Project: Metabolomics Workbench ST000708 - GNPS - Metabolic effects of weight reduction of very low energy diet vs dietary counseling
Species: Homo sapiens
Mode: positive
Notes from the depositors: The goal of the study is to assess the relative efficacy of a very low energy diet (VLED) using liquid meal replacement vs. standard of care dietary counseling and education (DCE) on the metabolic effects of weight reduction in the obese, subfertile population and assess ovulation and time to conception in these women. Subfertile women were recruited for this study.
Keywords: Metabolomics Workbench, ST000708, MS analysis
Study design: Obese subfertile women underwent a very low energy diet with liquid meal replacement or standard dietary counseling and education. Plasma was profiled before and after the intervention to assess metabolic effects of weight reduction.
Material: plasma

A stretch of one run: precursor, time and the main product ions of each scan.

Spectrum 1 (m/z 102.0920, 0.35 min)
m/z 60.0449  100; 102.0892  75; 60.0810  8.

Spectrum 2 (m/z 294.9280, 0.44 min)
m/z 294.9308  100; 212.8362  26; 136.9424  25; 114.8925  12; 112.8934  11; 94.9262  6; 237.0950  6; 221.1216  6; 212.9729  6; 212.8586  4; 160.9030  3; 85.0307  2.

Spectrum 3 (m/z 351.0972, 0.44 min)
m/z 351.1000  100; 288.8712  5; 212.8442  5; 288.9000  4; 268.9969  3; 225.0892  3; 160.8999  2; 112.8930  2; 136.9348  2; 104.9907  1.

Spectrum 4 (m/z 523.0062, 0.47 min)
m/z 425.1362  100; 523.0019  23; 451.9702  7.

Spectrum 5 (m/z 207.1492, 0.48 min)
m/z 207.1467  100; 58.0671  49; 58.0781  9.

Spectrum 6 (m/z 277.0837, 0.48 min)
m/z 277.0828  100; 157.0158  11; 156.9299  7; 98.9739  6; 221.1200  6; 217.0789  5; 159.0017  4; 235.1683  3; 217.1555  3; 216.9933  3; 98.9862  2; 157.0265  2; 156.9872  1.

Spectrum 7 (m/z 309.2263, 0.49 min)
m/z 309.2281  100; 250.1648  15; 248.9442  15; 177.1298  10; 292.1384  10; 292.1956  10; 150.9728  10; 134.9008  9; 127.0825  7; 233.1178  6; 183.0486  5; 249.2025  3; 208.0740  3; 102.1253  2; 101.1066  2; 98.9792  2.

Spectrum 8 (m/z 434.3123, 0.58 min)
m/z 434.3100  100; 417.2153  91; 119.0858  28; 120.0891  21; 135.0802  12; 59.0635  10; 136.0830  8; 416.2134  7; 399.2074  6; 283.1470  6; 121.0918  5; 282.1376  4; 137.0853  4.

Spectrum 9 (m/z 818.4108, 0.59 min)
m/z 415.2104  100; 432.2360  47; 387.1794  27; 818.4033  22; 404.2039  16; 119.0853  10.

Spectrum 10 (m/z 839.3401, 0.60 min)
m/z 453.1647  100; 464.3620  35; 425.1323  29; 463.3632  25; 839.3328  16.

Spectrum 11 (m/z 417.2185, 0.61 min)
m/z 417.2162  100; 119.0840  37; 120.0887  29; 121.0946  9; 297.1230  6; 135.0804  4; 137.0880  3; 136.0851  3.

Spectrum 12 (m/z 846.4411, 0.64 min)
m/z 415.2083  100; 432.2357  49; 846.4333  24; 119.0851  11; 281.1419  6.

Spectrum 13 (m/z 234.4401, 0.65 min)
m/z 217.1082  100; 86.0979  81; 111.0444  24; 155.0746  12; 58.0699  4.

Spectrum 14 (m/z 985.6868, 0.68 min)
m/z 235.1794  100; 610.4332  93; 985.6826  31.

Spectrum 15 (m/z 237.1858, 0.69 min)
m/z 237.1871  100; 86.0977  30; 87.1007  27; 88.1044  6; 58.0681  2; 98.9754  2; 59.0707  1.

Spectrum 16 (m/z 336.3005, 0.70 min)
m/z 235.1797  100; 102.1283  17; 86.0979  12.

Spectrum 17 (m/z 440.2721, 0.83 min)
m/z 440.2680  100; 180.9800  86; 423.2415  86; 198.9916  48; 311.1194  32; 99.0095  13; 113.1339  11; 57.0733  9; 71.0872  9; 259.9321  7; 117.0227  5; 101.0213  5; 85.0328  4; 338.9612  4; 320.0116  4.

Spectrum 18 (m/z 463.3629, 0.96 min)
m/z 463.3627  100; 88.1133  18; 446.1187  16; 430.0765  14; 430.1062  11; 342.0155  10; 446.2296  10; 341.0191  6; 380.1998  6; 59.0645  4; 240.9868  3; 239.1214  3; 403.1544  2; 376.2542  2; 147.0607  1; 220.9799  1; 340.9914  1.

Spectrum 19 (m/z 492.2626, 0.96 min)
m/z 475.2977  100; 88.1135  43; 307.1152  38; 251.0546  26; 492.2581  24; 363.1708  21; 102.1261  18; 59.0596  10; 419.2350  6; 363.1842  6.

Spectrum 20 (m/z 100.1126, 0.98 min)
m/z 100.1135  100; 55.0570  94; 83.0872  80; 53.0404  4.

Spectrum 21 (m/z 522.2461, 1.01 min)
m/z 505.2213  100; 449.1528  30; 393.0851  20; 105.0699  19; 385.1571  13; 119.0480  11; 265.1112  10.

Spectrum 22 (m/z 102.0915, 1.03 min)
m/z 60.0475  100; 102.0928  69; 60.0833  7.

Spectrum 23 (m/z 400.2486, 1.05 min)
m/z 88.1135  100; 85.0321  19; 341.2600  15; 383.1102  5; 88.0797  4.

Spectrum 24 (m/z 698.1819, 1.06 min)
m/z 638.1566  100; 698.1783  46; 594.1652  15; 521.1441  11; 656.1720  10.

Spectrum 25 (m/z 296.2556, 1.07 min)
m/z 149.0228  100; 279.1603  27; 296.2559  19; 205.0868  12; 166.0097  5; 279.2303  5; 121.0290  4; 184.0188  4.

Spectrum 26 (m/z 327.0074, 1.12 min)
m/z 98.9854  100; 174.9907  65; 327.0113  56; 251.0030  42; 250.9903  16; 215.0230  15; 251.0469  7; 175.0157  4.

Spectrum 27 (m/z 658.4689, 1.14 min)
m/z 658.4730  100; 227.2002  46; 641.4529  10; 617.1834  6; 641.4322  6; 617.1704  5; 617.2085  2; 617.1945  2.

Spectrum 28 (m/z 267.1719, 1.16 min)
m/z 98.9837  100; 267.1746  51; 211.1076  41; 155.0465  33; 183.1252  7; 80.9728  6.

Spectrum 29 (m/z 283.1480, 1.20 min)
m/z 114.9607  100; 171.0231  47; 227.0875  31; 102.9675  31; 162.9857  30; 223.1352  18; 223.0699  16; 241.1373  16; 163.0268  16; 180.9882  15; 102.9795  11; 265.2580  11; 96.9505  6; 80.9725  5; 58.9816  4.

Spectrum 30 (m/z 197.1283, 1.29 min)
m/z 197.1314  100; 155.0794  43; 113.0300  43; 113.0411  20; 155.1138  17; 112.0757  5; 110.0247  5.

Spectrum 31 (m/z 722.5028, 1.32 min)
m/z 722.5046  100; 617.1689  12; 705.4691  12; 133.0849  3; 291.2314  3; 175.0917  2; 247.2054  2; 616.2092  1; 89.0612  1; 662.1786  1; 177.1084  1; 579.3365  1; 616.1680  1; 705.5234  1.

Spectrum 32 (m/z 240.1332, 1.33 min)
m/z 127.0871  100; 240.1348  81; 85.0414  49; 198.0825  32; 180.9755  14; 157.9875  9.

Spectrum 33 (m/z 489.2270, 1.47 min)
m/z 489.2289  100; 341.1281  34; 369.1744  19; 105.0692  17; 429.1423  14; 383.1485  14; 429.1192  10; 249.1168  5; 119.0467  4.

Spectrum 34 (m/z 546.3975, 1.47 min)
m/z 546.3981  100; 529.3732  42; 426.1574  18; 403.2279  7; 291.2359  6; 184.0732  5; 133.0852  4; 403.2463  3; 486.0837  3; 165.0877  3; 247.2056  3; 89.0591  2.

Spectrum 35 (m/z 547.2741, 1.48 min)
m/z 547.2740  100; 383.1445  98; 530.3683  52; 425.1523  46; 427.1390  29; 184.0730  11; 341.1242  10; 487.1614  9; 59.0619  8; 323.1230  7; 177.1104  6; 427.1223  6; 487.1919  5; 445.1567  5; 214.9485  5.

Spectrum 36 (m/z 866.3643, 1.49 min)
m/z 866.3651  100; 638.1573  89; 594.1631  11; 521.1458  6.

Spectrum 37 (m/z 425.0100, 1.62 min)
m/z 172.9808  100; 346.9201  99; 260.9000  53; 244.9112  52; 365.0321  38; 198.9727  37; 304.8947  35; 216.9751  29; 369.0652  25; 364.9256  25; 304.8786  23; 296.9510  23; 128.9511  23; 286.9432  22; 260.9613  21; 175.9225  18; 172.9746  17; 262.9522  11; 186.9160  9; 133.0835  8.

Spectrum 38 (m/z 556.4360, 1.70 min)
m/z 556.4401  100; 415.2798  48; 539.4147  19; 371.2294  19; 133.0862  7; 177.1107  5; 89.0607  2; 433.2113  2.

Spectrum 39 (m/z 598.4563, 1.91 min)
m/z 598.4504  100; 255.2307  55; 511.3579  31; 581.4257  19; 435.2467  15; 510.3581  7; 538.3391  5; 184.0746  3; 532.3314  2.

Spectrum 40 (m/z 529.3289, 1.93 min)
m/z 529.3267  100; 492.3423  16; 104.1079  9; 327.2882  5; 499.7922  5; 492.2751  4; 309.2154  3; 162.9468  2; 433.1896  2; 473.1174  2; 445.2226  2; 445.1958  2; 316.9436  2; 86.0954  2; 184.0744  1; 527.6412  1; 181.0256  1; 296.0577  1; 493.3437  1; 163.0216  1; 203.0498  1; 290.9436  1.
